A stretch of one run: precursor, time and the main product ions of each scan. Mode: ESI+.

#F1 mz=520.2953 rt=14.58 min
{86.1004, 337};{106.0494, 198};{184.0708, 482};{185.8967, 186};{208.0053, 250};{211.8967, 325};{215.1078, 209};{226.9689, 203};{237.9165, 198};{270.3144, 372};{271.1708, 209};{289.9608, 209};{313.2744, 407};{333.8112, 192};{415.2308, 244};{416.8581, 186};{433.2320, 999};{518.1134, 198}

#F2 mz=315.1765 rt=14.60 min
{95.0474, 284};{150.0248, 301};{163.0342, 258};{203.8709, 276};{220.9076, 344};{226.1740, 293};{226.8997, 422};{228.8971, 525};{230.9716, 267};{235.8737, 387};{243.1253, 258};{244.9619, 284};{251.9140, 999};{253.0467, 267};{257.2722, 258};{262.8959, 267};{269.9221, 379};{273.9787, 293}

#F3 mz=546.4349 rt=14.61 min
{89.0593, 111};{90.0648, 103};{93.0692, 121};{121.0655, 161};{177.1104, 256};{247.2241, 80};{257.0869, 92};{291.2358, 155};{291.2402, 117};{403.2368, 312};{407.7635, 105};{528.4811, 145};{529.3732, 999};{529.7838, 86};{530.3781, 314};{531.3452, 174};{531.3720, 111};{546.4341, 109}

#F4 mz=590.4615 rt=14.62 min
{89.0597, 227};{121.0646, 138};{127.0706, 84};{133.0851, 102};{149.0217, 224};{149.0966, 125};{258.9691, 93};{279.1655, 118};{301.1422, 999};{301.1771, 106};{315.1570, 793};{317.1929, 362};{447.2625, 122};{470.7521, 97};{541.6191, 82};{573.4107, 245};{574.3973, 84};{587.3311, 86}

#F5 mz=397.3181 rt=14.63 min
{95.0832, 200};{115.9671, 497};{117.9575, 314};{229.8609, 200};{269.8289, 303};{271.1530, 251};{315.8195, 291};{333.8258, 999};{335.8196, 320};{335.8320, 263};{351.8327, 765};{351.9059, 240};{353.8288, 291};{368.1882, 217};{374.1996, 223};{377.3177, 263};{395.1845, 274};{395.3415, 211}

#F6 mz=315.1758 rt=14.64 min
{106.0857, 611};{115.9621, 924};{145.0990, 477};{149.9629, 671};{157.9821, 477};{163.9639, 477};{177.1655, 760};{185.0628, 492};{219.8814, 999};{244.0116, 477};{249.8958, 715};{254.9008, 537};{260.0937, 790};{263.2411, 492};{269.9178, 641};{274.9223, 820};{290.8765, 492};{313.3808, 537}

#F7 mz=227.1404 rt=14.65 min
{95.0822, 531};{116.9715, 321};{119.9754, 335};{130.9409, 238};{131.9930, 251};{132.9701, 377};{133.9738, 238};{134.9697, 349};{148.9596, 496};{148.9651, 629};{150.9572, 384};{161.9686, 999};{163.9668, 398};{171.9760, 426};{179.9791, 398};{179.9860, 412};{181.9739, 272};{191.0097, 314}

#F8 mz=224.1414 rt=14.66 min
{91.0538, 999};{91.0664, 153};{116.9710, 201};{117.9805, 230};{119.0498, 218};{121.0629, 359};{132.9592, 210};{132.9684, 137};{133.9808, 145};{143.9616, 125};{148.9593, 290};{153.9597, 302};{155.9758, 226};{161.9707, 286};{165.0549, 761};{167.9911, 157};{177.9595, 326};{178.1224, 201}

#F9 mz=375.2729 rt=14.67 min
{115.0892, 509};{118.0776, 509};{135.9704, 999};{156.9947, 636};{229.1536, 527};{238.0134, 509};{251.1654, 563};{258.9790, 509};{259.9160, 600};{303.8263, 527};{308.8150, 581};{311.8218, 527};{327.0529, 781};{327.1186, 691};{328.2657, 963};{336.9230, 545};{352.8680, 527};{369.8393, 836}

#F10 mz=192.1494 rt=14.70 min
{90.0321, 139};{90.0452, 119};{103.0529, 191};{105.0705, 581};{106.0711, 314};{107.0481, 310};{108.9064, 199};{119.1045, 115};{121.9660, 151};{123.9698, 139};{133.0647, 394};{133.0821, 175};{134.0659, 195};{135.0452, 999};{135.0479, 856};{150.0342, 127};{167.9613, 115};{169.9532, 123}

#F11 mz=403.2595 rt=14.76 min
{81.0697, 72};{129.0185, 324};{137.9911, 75};{139.0054, 116};{144.0700, 75};{157.0151, 487};{185.0795, 999};{213.0830, 116};{217.0309, 200};{243.1945, 70};{266.9098, 70};{283.2623, 172};{339.8460, 70};{348.7907, 79};{348.8565, 84};{349.0739, 70};{355.8246, 79};{373.2017, 86}

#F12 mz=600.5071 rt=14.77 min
{89.0573, 232};{140.0679, 95};{177.1075, 131};{185.0774, 100};{218.1699, 87};{221.1426, 112};{289.9530, 98};{327.2110, 112};{337.2715, 117};{338.2690, 162};{379.9330, 95};{415.2545, 999};{415.2984, 112};{516.8215, 95};{523.3848, 95};{534.8713, 89};{568.4715, 120};{600.5078, 128}

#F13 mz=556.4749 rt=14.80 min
{89.0587, 168};{95.0892, 96};{133.0843, 358};{138.0918, 105};{176.9731, 96};{177.1178, 107};{200.0443, 91};{213.1751, 94};{257.2550, 94};{327.2097, 127};{333.2405, 143};{371.2292, 999};{372.2234, 107};{373.2372, 146};{386.1498, 105};{415.0037, 102};{537.3524, 160};{539.4195, 201}

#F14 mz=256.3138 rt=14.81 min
{74.9408, 191};{81.0670, 184};{115.9620, 566};{117.9599, 541};{162.9814, 191};{168.0070, 197};{183.1063, 191};{185.0732, 197};{210.8831, 216};{228.8941, 280};{231.9125, 204};{233.8992, 808};{235.8799, 382};{236.8905, 191};{239.1744, 216};{251.9082, 999};{251.9243, 413};{252.9124, 363}

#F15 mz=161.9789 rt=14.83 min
{75.9353, 213};{89.0371, 231};{102.0892, 305};{114.9530, 157};{116.9757, 314};{118.9671, 999};{119.9698, 139};{120.0772, 213};{122.9390, 240};{133.9765, 240};{135.9719, 259};{144.0792, 240};{144.0921, 65};{151.9906, 166};{160.0941, 83}

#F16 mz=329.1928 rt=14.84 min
{95.0855, 535};{101.0755, 345};{121.0992, 357};{153.0702, 404};{184.0302, 500};{191.1810, 357};{197.0783, 345};{209.8840, 381};{212.8819, 345};{233.1965, 393};{247.9105, 393};{253.9149, 535};{254.9057, 357};{259.0825, 393};{263.8902, 999};{265.2742, 404};{293.2465, 476};{311.9489, 416}

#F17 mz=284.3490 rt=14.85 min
{116.9727, 684};{148.9607, 281};{148.9730, 304};{193.8830, 310};{228.8939, 603};{233.8990, 632};{235.8969, 350};{238.8771, 637};{238.8855, 580};{238.9117, 339};{251.9082, 873};{253.8997, 471};{256.8925, 999};{258.8850, 339};{261.9052, 459};{262.8935, 310};{263.8944, 345};{279.9136, 580}

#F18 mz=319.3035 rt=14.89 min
{85.1034, 179};{89.0592, 999};{133.0825, 161};{133.1026, 131};{151.0975, 231};{163.9914, 122};{189.1291, 131};{191.1852, 122};{219.1206, 157};{232.1270, 135};{258.8608, 148};{263.0871, 131};{263.1765, 131};{276.2436, 166};{287.2614, 131};{301.2435, 126};{305.2502, 122};{319.3081, 144}

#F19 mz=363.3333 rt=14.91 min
{89.0592, 999};{93.0655, 186};{96.9975, 169};{133.0825, 384};{133.1079, 181};{151.1011, 181};{175.0114, 169};{195.0099, 186};{196.1339, 175};{205.0464, 169};{205.1428, 203};{230.8996, 169};{251.0476, 914};{251.0805, 192};{252.0510, 333};{325.2441, 181};{327.2270, 299};{361.2596, 192}

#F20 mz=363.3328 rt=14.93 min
{89.0582, 179};{95.0474, 49};{101.1217, 54};{119.0344, 48};{133.0867, 142};{136.9770, 49};{152.0629, 97};{153.0724, 146};{155.1091, 54};{175.0174, 52};{185.1003, 57};{195.1246, 186};{212.8842, 48};{251.0468, 999};{253.8436, 51};{269.0609, 85};{276.1317, 48};{327.2792, 49}

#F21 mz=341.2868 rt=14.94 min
{95.0206, 84};{113.0504, 81};{133.0849, 84};{148.9748, 84};{181.1210, 90};{191.0265, 78};{198.0207, 87};{217.9438, 81};{222.1973, 78};{229.8517, 78};{240.2314, 101};{247.0291, 90};{259.0899, 78};{276.8647, 78};{282.7362, 84};{320.1540, 81};{339.2896, 193};{341.2885, 999}

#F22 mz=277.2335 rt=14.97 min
{91.0555, 54};{91.0656, 62};{93.0699, 95};{105.0703, 55};{121.0396, 53};{135.1164, 47};{149.0227, 999};{149.0464, 71};{150.0331, 76};{153.0711, 60};{163.1409, 52};{165.1430, 59};{171.0381, 90};{173.0495, 73};{179.1413, 85};{201.0450, 107};{219.0581, 176};{221.1544, 84}

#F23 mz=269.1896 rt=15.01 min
{81.0697, 460};{91.0555, 682};{95.0856, 920};{97.0647, 713};{98.9835, 967};{105.0711, 460};{117.0883, 460};{129.0454, 523};{133.0862, 602};{136.0619, 999};{149.1318, 460};{154.0680, 476};{155.0863, 571};{159.1203, 809};{163.1456, 476};{187.1491, 507};{196.9670, 999};{241.0959, 492}

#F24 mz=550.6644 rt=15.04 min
{89.0652, 98};{155.0996, 70};{155.1129, 73};{162.9931, 53};{174.0911, 54};{177.1096, 56};{184.0746, 196};{227.1304, 56};{280.2654, 66};{296.3326, 205};{298.3481, 999};{299.3488, 413};{338.1689, 56};{368.7113, 54};{409.0562, 54};{416.1046, 54};{430.8509, 56};{541.4197, 54}

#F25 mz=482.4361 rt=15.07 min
{89.0590, 85};{133.0847, 121};{177.1139, 77};{192.0307, 40};{223.0631, 161};{225.0370, 73};{225.0497, 77};{259.1417, 39};{283.1778, 999};{284.1864, 59};{297.0809, 45};{299.0579, 55};{341.2981, 46};{343.1587, 46};{423.2869, 39};{465.3797, 177};{465.3954, 167};{480.4158, 44}

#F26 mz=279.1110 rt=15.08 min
{93.0354, 64};{121.0268, 59};{121.0453, 52};{128.0612, 108};{130.0682, 55};{149.0249, 999};{149.0551, 96};{150.0277, 116};{151.0334, 55};{154.0766, 119};{157.0196, 44};{173.0464, 77};{177.1239, 51};{183.0364, 152};{201.0446, 257};{201.0806, 48};{219.0609, 331};{229.1443, 52}

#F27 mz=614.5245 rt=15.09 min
{89.0601, 114};{97.0654, 62};{133.0837, 142};{167.0588, 77};{177.1131, 88};{221.1426, 135};{241.0926, 70};{285.0133, 114};{287.0165, 58};{301.0613, 113};{337.2764, 248};{356.0759, 77};{415.2561, 999};{416.2552, 157};{424.2299, 76};{445.2636, 56};{597.4565, 304};{612.1743, 81}

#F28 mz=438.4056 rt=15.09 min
{89.0592, 103};{117.0883, 40};{133.0861, 383};{177.1107, 56};{203.1287, 68};{239.1494, 999};{239.1664, 334};{240.1500, 133};{240.1692, 84};{241.1520, 77};{259.2254, 63};{346.1655, 46};{388.2162, 39};{421.3486, 373};{421.3920, 64};{421.3976, 88};{422.3474, 52};{436.3016, 52}

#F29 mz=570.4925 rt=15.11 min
{89.0601, 155};{133.0879, 48};{177.1124, 158};{183.2076, 62};{221.1429, 46};{239.1553, 59};{264.2644, 98};{265.1645, 44};{282.2815, 151};{300.2923, 68};{371.2295, 999};{371.3317, 46};{372.2333, 220};{373.2299, 47};{536.5212, 64};{553.4265, 106};{554.5125, 340};{555.5322, 66}

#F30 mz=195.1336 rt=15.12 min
{92.0566, 56};{105.0649, 77};{107.0484, 435};{108.0498, 58};{121.0639, 37};{131.9659, 51};{134.0689, 142};{135.0222, 56};{135.0444, 999};{135.9291, 30};{136.0485, 217};{136.1023, 35};{137.1759, 21};{151.8887, 33};{162.1285, 58};{166.1727, 33};{180.0390, 72}

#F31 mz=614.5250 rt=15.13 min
{89.0565, 147};{133.0836, 243};{177.1114, 243};{183.2088, 123};{286.0096, 178};{299.0636, 128};{337.2714, 195};{338.2955, 202};{355.0627, 147};{356.0699, 195};{357.0727, 479};{357.1129, 144};{415.2516, 999};{416.2579, 753};{597.4567, 137};{597.4771, 180};{598.4639, 188};{612.1754, 180}

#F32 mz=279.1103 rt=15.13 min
{100.9663, 42};{121.0274, 134};{128.0613, 67};{129.0802, 45};{135.0826, 40};{149.0234, 999};{150.0256, 106};{154.0754, 130};{158.0937, 50};{172.0390, 41};{173.0514, 60};{173.0746, 39};{183.0393, 97};{201.0461, 189};{219.0584, 334};{219.0798, 39};{220.0608, 45};{233.0726, 39}

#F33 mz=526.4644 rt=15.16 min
{89.0624, 66};{133.0858, 115};{177.1126, 220};{178.1195, 29};{184.0719, 56};{299.3518, 32};{327.2023, 999};{327.2382, 71};{328.2034, 168};{496.8285, 29};{509.3862, 60};{509.4100, 165};{510.4129, 79};{523.5796, 47};{523.6069, 156};{524.3651, 35};{524.3820, 28};{524.5960, 67}

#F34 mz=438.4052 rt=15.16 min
{89.0603, 89};{133.0869, 164};{133.1002, 22};{177.1135, 93};{195.1227, 38};{239.1495, 999};{239.1917, 23};{240.1517, 114};{421.3532, 83}

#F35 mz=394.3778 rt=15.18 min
{89.0595, 150};{107.0701, 26};{133.0864, 180};{151.0981, 74};{177.1148, 62};{195.1234, 999};{195.1463, 92};{196.1252, 88};{377.3253, 32}

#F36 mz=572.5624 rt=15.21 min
{133.0843, 112};{177.1155, 123};{252.2703, 148};{264.2711, 427};{264.2884, 123};{265.2668, 131};{282.2784, 674};{282.2949, 214};{283.2786, 203};{300.3020, 118};{371.2306, 247};{372.2319, 197};{536.5004, 167};{554.5135, 999};{554.5536, 212};{555.5176, 475};{555.5428, 110};{570.4647, 320}

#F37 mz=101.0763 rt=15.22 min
{76.8492, 642};{84.9383, 999}

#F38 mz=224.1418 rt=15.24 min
{77.0425, 222};{84.9298, 187};{91.0539, 867};{93.0733, 375};{93.0935, 250};{111.9836, 201};{119.0427, 194};{145.0510, 236};{156.9736, 278};{159.9102, 222};{165.0548, 999};{177.9683, 215};{178.9624, 402};{180.0061, 243};{182.1629, 250};{188.9755, 215};{201.9738, 229};{207.0482, 250}

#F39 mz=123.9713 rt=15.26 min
{72.8943, 63};{80.0516, 126};{82.9356, 148};{95.0803, 103};{96.0770, 177};{106.0510, 80};{106.0715, 120};{121.9886, 148};{122.0850, 183};{122.0981, 999}

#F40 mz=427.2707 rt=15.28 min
{101.0711, 646};{105.0703, 744};{149.0204, 914};{163.1104, 426};{181.1725, 426};{190.0967, 426};{229.1096, 451};{255.1759, 865};{267.1748, 999};{292.1834, 426};{301.1479, 536};{325.2109, 439};{354.0797, 475};{391.2835, 475};{409.3052, 768};{424.3584, 414};{425.1655, 573};{425.3532, 524}

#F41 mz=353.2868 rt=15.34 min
{81.0697, 348};{103.0749, 999};{104.0755, 232};{114.1485, 241};{147.1159, 259};{151.0447, 223};{187.1449, 250};{219.0572, 223};{235.1643, 268};{257.2280, 250};{290.1016, 312};{291.1847, 268};{307.2245, 321};{309.2537, 268};{310.2721, 259};{328.9318, 223};{334.1553, 339};{339.2310, 232}

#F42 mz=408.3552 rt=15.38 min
{84.0897, 156};{107.0481, 161};{133.0863, 302};{140.9542, 151};{149.0232, 375};{151.0978, 219};{178.8803, 161};{188.9082, 156};{195.1295, 999};{195.1553, 156};{251.0466, 276};{266.1875, 156};{284.2131, 166};{363.3071, 375};{373.3170, 172};{389.1805, 213};{391.3487, 276};{406.3257, 375}

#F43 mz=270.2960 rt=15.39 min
{111.1137, 33};{148.9692, 43};{158.1549, 999};{158.1900, 41};{159.1541, 38};{165.9774, 39};{169.0862, 36};{172.1736, 38};{173.1431, 39};{180.0903, 37};{181.1421, 33};{185.0108, 34};{186.0659, 36};{193.1928, 36};{195.0292, 38};{209.1992, 34};{211.0566, 32};{267.9187, 33}

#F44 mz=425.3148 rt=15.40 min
{107.0449, 192};{133.1026, 223};{149.0204, 738};{149.0331, 571};{151.0334, 211};{168.0387, 192};{173.1310, 217};{180.1006, 199};{185.0628, 186};{185.1920, 217};{215.1393, 236};{239.1498, 999};{283.0607, 205};{367.3486, 217};{385.1772, 273};{389.2665, 192};{409.1244, 199};{423.4413, 199}

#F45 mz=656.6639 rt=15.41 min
{109.1042, 89};{133.0990, 84};{252.2657, 89};{264.2638, 220};{264.2764, 242};{265.2586, 138};{282.2812, 999};{283.2865, 239};{290.1590, 96};{300.2772, 118};{300.2913, 244};{310.3341, 86};{356.3631, 111};{637.3025, 178};{638.6081, 587};{638.6328, 86};{639.6125, 153};{656.6663, 266}

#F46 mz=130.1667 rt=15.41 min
{89.9377, 999};{111.1170, 559};{118.9375, 999};{121.9650, 879}

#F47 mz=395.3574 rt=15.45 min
{125.1334, 346};{141.0748, 209};{142.0851, 166};{183.1146, 188};{195.1239, 999};{196.1253, 209};{199.1517, 341};{212.1489, 196};{241.1505, 260};{252.1830, 329};{253.2002, 209};{269.1942, 320};{293.2258, 188};{293.2441, 179};{311.2377, 474};{335.1619, 235};{377.3257, 568};{393.3029, 435}

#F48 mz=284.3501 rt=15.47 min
{96.0815, 599};{99.0496, 688};{111.0831, 755};{123.1156, 688};{135.0097, 688};{147.0769, 599};{150.9563, 666};{171.0726, 644};{172.1696, 733};{173.1774, 733};{198.1004, 622};{213.1322, 644};{226.8975, 844};{231.9032, 666};{254.8960, 799};{261.8904, 999};{279.9093, 755};{282.1497, 644}

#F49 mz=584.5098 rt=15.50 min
{89.0602, 186};{99.0390, 60};{156.0409, 57};{170.0869, 60};{237.1097, 59};{239.1483, 99};{283.8932, 55};{343.1303, 84};{343.1502, 54};{371.2298, 999};{371.2580, 89};{371.2714, 64};{372.2087, 60};{372.2274, 104};{373.0775, 64};{382.2581, 52};{418.2831, 89};{567.4667, 75}

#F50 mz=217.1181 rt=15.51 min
{114.9842, 681};{115.9745, 409};{133.9552, 227};{144.9810, 318};{146.9841, 432};{147.0992, 500};{153.9521, 341};{157.0244, 999};{158.0360, 545};{161.0951, 863};{163.1710, 227};{165.0871, 341};{171.0906, 681};{174.9486, 500};{177.9806, 658};{206.0933, 227};{212.9355, 250};{215.2628, 658}

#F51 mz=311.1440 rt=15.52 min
{97.0277, 403};{97.0639, 683};{136.0737, 526};{137.1186, 508};{142.9365, 718};{160.9494, 438};{195.0548, 456};{204.9478, 543};{214.1413, 543};{237.1097, 491};{246.2046, 596};{248.9940, 543};{256.2567, 473};{264.2231, 561};{279.1006, 438};{294.1256, 508};{309.1326, 999};{309.1541, 561}

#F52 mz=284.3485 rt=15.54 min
{81.0739, 460};{102.9510, 420};{137.0953, 394};{171.0806, 565};{173.1814, 381};{187.0298, 447};{191.8801, 460};{203.8753, 394};{206.1263, 368};{209.1882, 355};{219.9008, 394};{224.8935, 394};{226.8968, 579};{241.2361, 420};{251.9215, 657};{256.8991, 368};{261.8892, 999};{281.8746, 394}

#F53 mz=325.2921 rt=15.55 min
{103.0536, 545};{109.0275, 491};{119.0845, 618};{121.1026, 672};{138.0289, 491};{139.0776, 491};{162.0993, 509};{179.0831, 581};{191.1069, 527};{201.0763, 581};{214.1278, 509};{219.0526, 545};{222.1265, 509};{265.1745, 581};{279.0969, 999};{305.1432, 981};{306.1334, 509};{309.2187, 581}

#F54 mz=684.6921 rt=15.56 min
{167.0542, 272};{177.1106, 159};{225.0427, 237};{225.0551, 176};{239.0949, 226};{264.2709, 202};{282.2818, 568};{292.2976, 242};{299.0583, 148};{300.2901, 211};{310.3112, 237};{328.3198, 207};{355.0770, 148};{359.0314, 999};{429.0930, 311};{430.0817, 224};{666.6203, 224};{666.6404, 266}

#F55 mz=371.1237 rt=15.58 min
{225.0426, 127};{227.1361, 154};{251.1101, 170};{266.9984, 178};{267.9989, 148};{268.9752, 458};{285.0087, 587};{285.0313, 267};{286.0013, 277};{286.0309, 143};{303.0227, 207};{325.2413, 118};{355.0723, 681};{355.1009, 180};{356.0701, 124};{368.4308, 999};{369.2983, 684};{369.4301, 671}

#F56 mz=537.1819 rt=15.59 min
{167.0537, 289};{177.1131, 862};{223.0600, 442};{225.0432, 520};{299.0648, 736};{300.0636, 315};{327.0927, 310};{327.1889, 778};{327.2008, 768};{355.0663, 436};{355.0797, 541};{359.0243, 216};{371.1005, 999};{372.0969, 321};{373.1044, 273};{479.2426, 699};{495.2248, 337};{503.1022, 305}

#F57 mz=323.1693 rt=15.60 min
{91.0562, 485};{109.0323, 397};{135.1093, 382};{175.1106, 382};{177.1300, 455};{193.0169, 999};{194.0193, 426};{211.0366, 411};{211.1967, 382};{220.0575, 485};{226.9251, 397};{229.2069, 382};{265.1271, 411};{279.1083, 573};{305.1369, 911};{305.1887, 455};{321.1600, 382};{321.2533, 632}

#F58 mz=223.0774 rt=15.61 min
{91.0532, 280};{93.0691, 274};{103.0707, 165};{111.9820, 143};{117.0568, 165};{121.0639, 324};{132.9596, 137};{135.0435, 176};{137.9677, 137};{144.0847, 324};{149.0249, 203};{155.9759, 154};{156.9755, 165};{161.1107, 148};{164.0777, 159};{165.0523, 999};{179.0544, 148};{209.0111, 143}

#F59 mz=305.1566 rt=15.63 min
{94.0427, 185};{109.0279, 254};{109.0770, 132};{113.0626, 999};{121.0369, 143};{132.0661, 174};{149.0327, 185};{160.0747, 137};{165.0202, 148};{174.1255, 148};{193.0119, 798};{206.0692, 143};{211.0255, 153};{232.0314, 159};{259.2698, 153};{270.0427, 137};{270.1005, 169};{289.2288, 143}

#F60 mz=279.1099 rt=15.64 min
{95.0049, 105};{121.0268, 173};{124.0755, 62};{133.0213, 64};{149.0227, 999};{150.0269, 157};{153.0967, 68};{154.0777, 144};{171.0303, 185};{173.0518, 82};{190.0735, 66};{201.0455, 408};{218.9711, 62};{219.0345, 105};{219.0570, 361};{219.0866, 115};{220.0552, 70};{277.1374, 68}

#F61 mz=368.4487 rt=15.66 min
{101.0617, 591};{121.0959, 652};{126.0940, 775};{153.0531, 571};{168.0745, 571};{173.0746, 571};{175.0337, 612};{221.0464, 591};{227.1279, 999};{236.8764, 714};{262.2733, 571};{301.1373, 734};{305.2074, 591};{311.1275, 999};{315.2807, 612};{327.1020, 612};{329.1568, 632};{366.2902, 612}

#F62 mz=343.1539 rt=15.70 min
{81.0697, 528};{109.0994, 603};{115.0745, 528};{134.0917, 509};{139.0487, 509};{167.1153, 509};{169.1061, 509};{175.0397, 565};{201.1305, 603};{245.1464, 528};{271.1809, 584};{277.0176, 490};{282.2294, 490};{303.1809, 490};{313.0367, 716};{325.1363, 999};{327.2044, 829};{341.2636, 754}

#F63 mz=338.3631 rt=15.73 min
{91.0562, 359};{100.0776, 448};{101.0802, 371};{121.1026, 858};{131.1021, 359};{152.0586, 359};{153.1365, 359};{170.1588, 423};{183.1146, 397};{194.0108, 359};{201.8541, 371};{241.1054, 448};{261.1663, 384};{263.1889, 461};{288.2768, 525};{303.3034, 999};{304.3175, 461};{321.3095, 435}

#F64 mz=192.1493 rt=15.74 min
{79.0522, 74};{79.0617, 72};{81.0353, 69};{89.0380, 104};{102.0428, 72};{103.0553, 128};{105.0706, 612};{105.0853, 91};{107.0497, 91};{115.0564, 79};{119.0511, 79};{122.0478, 81};{133.0653, 999};{135.0444, 703};{135.0567, 225};{136.0505, 74};{136.0594, 99};{159.0981, 72}

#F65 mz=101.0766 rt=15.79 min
{71.7940, 219};{82.3233, 593};{96.8091, 281};{98.0088, 999}

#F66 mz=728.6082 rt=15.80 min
{79.0548, 50};{108.0815, 45};{259.2409, 67};{272.2593, 193};{276.2689, 999};{276.3056, 97};{277.2724, 240};{294.2799, 103};{369.3228, 50};{530.4916, 207};{531.4921, 49};{548.5047, 434};{548.5402, 52};{549.5113, 185};{566.5166, 51};{710.5577, 727};{710.6293, 65};{711.5609, 263}

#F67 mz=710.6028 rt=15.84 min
{117.1115, 300};{184.0794, 414};{190.9059, 398};{233.1638, 268};{245.1536, 260};{276.2650, 715};{278.8194, 276};{310.3170, 999};{310.3364, 414};{310.3557, 300};{313.7631, 276};{328.3158, 292};{418.9737, 300};{676.6549, 309};{677.6588, 325};{694.6774, 357};{695.6777, 309};{708.5122, 268}

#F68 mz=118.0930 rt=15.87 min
{82.1123, 346};{86.0963, 999};{97.9845, 384};{101.0109, 384}

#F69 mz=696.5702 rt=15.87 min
{89.0596, 51};{133.0863, 29};{309.2804, 999};{309.3174, 38};{309.3240, 37};{310.2675, 34};{310.2848, 198};{310.3023, 54};{311.2828, 53};{679.4771, 32};{679.4995, 72};{679.5154, 54};{680.5092, 69}

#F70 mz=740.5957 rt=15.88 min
{97.1046, 44};{119.0862, 43};{160.9126, 44};{175.1329, 83};{257.1592, 53};{271.6980, 47};{309.1999, 52};{309.2805, 999};{310.2861, 278};{337.2740, 77};{562.4833, 44};{570.3940, 45};{572.0889, 61};{600.5091, 45};{620.4553, 44};{723.5167, 69};{724.5406, 65};{738.5422, 69}

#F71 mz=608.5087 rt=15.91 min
{167.0555, 91};{221.1373, 31};{239.0936, 120};{285.0092, 145};{285.0217, 70};{286.0072, 32};{299.0601, 145};{300.0624, 60};{309.2806, 999};{309.3248, 41};{310.2833, 271};{355.0692, 289};{355.0966, 35};{356.0685, 38};{419.0001, 50};{577.1143, 34};{591.4474, 231};{592.4453, 82}

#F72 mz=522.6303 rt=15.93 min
{163.1154, 71};{270.3018, 72};{270.3147, 84};{270.3370, 91};{270.3410, 87};{271.3196, 55};{283.1781, 105};{298.3508, 372};{309.2797, 999};{310.2810, 168};{311.2867, 116};{399.8022, 95};{479.3941, 86};{493.8501, 58};{496.8344, 57};{503.4133, 129};{507.3964, 55};{522.6346, 95}

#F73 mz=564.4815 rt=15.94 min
{80.0571, 21};{133.0894, 47};{157.1012, 25};{237.1131, 26};{238.1197, 20};{309.2799, 999};{309.3118, 40};{309.3266, 29};{310.2785, 150};{310.2964, 27};{310.3190, 25};{311.2726, 41};{377.1186, 21};{391.1808, 21};{443.0486, 25};{547.4189, 125};{547.4372, 74};{548.4251, 28}

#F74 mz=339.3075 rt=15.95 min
{85.0611, 685};{107.0814, 799};{151.1463, 799};{164.1463, 799};{169.1499, 771};{186.1139, 857};{210.1435, 657};{228.8965, 685};{238.2142, 742};{270.1861, 771};{273.1053, 828};{282.2731, 771};{293.1052, 628};{303.2716, 742};{321.3219, 771};{322.2308, 742};{337.1057, 685};{337.2940, 999}
